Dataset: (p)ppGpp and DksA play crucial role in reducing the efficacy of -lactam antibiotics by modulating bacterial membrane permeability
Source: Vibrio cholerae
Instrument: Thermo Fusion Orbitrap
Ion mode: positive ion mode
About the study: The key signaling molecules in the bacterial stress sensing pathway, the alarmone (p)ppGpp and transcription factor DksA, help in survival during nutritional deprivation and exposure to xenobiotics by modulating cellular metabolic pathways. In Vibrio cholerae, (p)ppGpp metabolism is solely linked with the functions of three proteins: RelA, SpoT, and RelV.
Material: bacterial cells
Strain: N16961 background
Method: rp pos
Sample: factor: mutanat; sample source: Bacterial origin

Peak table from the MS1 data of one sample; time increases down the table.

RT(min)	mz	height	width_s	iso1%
12.61	173.9615	4.0e3	30	-
12.61	207.2108	3.7e3	25	-
12.61	185.1901	3.4e3	14	-
12.63	161.0949	1.5e4	11	-
12.63	196.0029	1.1e4	48	-
12.63	231.0112	5.4e3	50	-
12.63	247.1121	4.9e3	43	-
12.63	274.9387	4.2e3	30	-
12.63	141.0660	3.2e3	19	-
12.63	279.2724	3.2e3	19	-
12.66	217.0319	1.1e4	55	-
12.66	201.1122	4.7e3	28	-
12.66	387.0963	4.6e3	19	-
12.66	270.2510	3.8e3	57	-
12.66	173.9849	3.6e3	14	-
12.72	478.1461	1.0e4	58	-
12.72	213.0006	8.7e3	57	-
12.72	220.1778	4.0e3	52	-
12.75	225.1482	4.0e3	21	-
12.75	104.0707	3.9e3	11	-
12.75	305.2517	3.7e3	21	-
12.78	348.1595	1.1e4	51	-
12.78	107.0285	9.3e3	46	-
12.78	236.2091	5.0e3	25	-
12.78	199.9845	4.2e3	16	-
12.78	181.0842	4.0e3	23	-
12.81	203.1642	5.2e3	39	-
12.81	137.0767	4.6e3	12	-
12.81	325.1778	4.5e3	34	-
12.81	85.0286	3.8e3	32	-
12.81	301.1325	3.7e3	18	-
12.84	183.1014	7.8e3	7	-
12.84	129.0544	5.2e3	37	-
12.84	159.1017	4.7e3	46	-
12.84	352.2823	4.5e3	23	-
12.84	225.1480	4.4e3	18	-
12.84	168.0165	3.8e3	25	-
12.87	193.0288	1.1e4	94	-
12.87	104.0789	3.4e3	28	-
12.90	359.3157	5.2e3	71	-
12.93	223.0966	4.0e3	14	-
12.93	136.0757	3.9e3	50	-
12.93	268.9217	3.5e3	19	-
12.93	122.0894	3.4e3	12	-
12.96	138.9895	5.0e3	14	-
12.96	376.2597	3.7e3	12	-
12.96	144.1020	3.3e3	21	-
12.99	430.0886	4.8e3	46	-
12.99	297.2790	3.9e3	18	-
12.99	274.9388	3.5e3	12	-
12.99	167.0687	3.4e3	23	-
12.99	228.2040	3.4e3	12	-
13.02	141.0910	1.2e4	43	-
13.02	171.1016	6.1e3	32	-
13.02	203.1068	5.4e3	12	-
13.02	115.0384	5.0e3	32	-
13.02	243.1955	4.4e3	99	-
13.05	151.0753	6.5e3	18	-
13.05	116.0166	4.8e3	103	-
13.05	242.2196	4.7e3	32	-
13.05	252.1887	4.7e3	44	-
13.08	251.2007	4.5e3	20	-
13.08	206.0668	4.2e3	16	-
13.08	306.2429	4.2e3	39	-
13.08	119.0704	3.8e3	41	-
13.11	311.2558	4.3e3	18	-
13.11	112.0839	4.1e3	23	-
13.11	278.2327	3.8e3	41	-
13.14	143.0816	4.0e3	60	-
13.14	144.1101	3.3e3	22	-
13.14	175.1117	3.3e3	13	-
13.14	263.2494	3.1e3	11	-
13.14	175.1094	2.9e3	13	-
13.17	279.2724	4.0e3	25	-
13.17	142.1672	3.3e3	25	-
13.20	151.9746	4.8e3	60	-
13.20	173.0803	3.7e3	45	-
13.20	175.0966	3.1e3	32	-
13.23	115.0387	7.0e3	16	-
13.23	165.1387	4.4e3	46	-
13.23	145.0860	3.8e3	25	-
13.23	179.1058	3.6e3	18	-
13.23	217.1588	3.4e3	27	-
13.23	307.1123	2.8e3	11	-
13.29	129.0545	5.4e3	27	-
13.29	161.9696	3.9e3	16	-
13.29	321.3194	3.7e3	18	-
13.29	154.9557	3.4e3	46	-
13.29	175.1482	3.4e3	18	-
13.32	194.1468	4.6e3	84	-
13.32	111.0554	3.6e3	16	-
13.32	374.1030	3.5e3	14	-
13.32	134.0380	3.3e3	13	-
13.35	327.0080	3.3e3	14	-
13.38	253.2527	6.2e3	29	-
13.38	115.0388	5.0e3	9	-
13.38	235.1904	3.8e3	23	-
13.41	216.9955	3.7e3	43	-
13.41	104.0707	3.4e3	23	-
13.44	253.1801	4.7e3	14	-
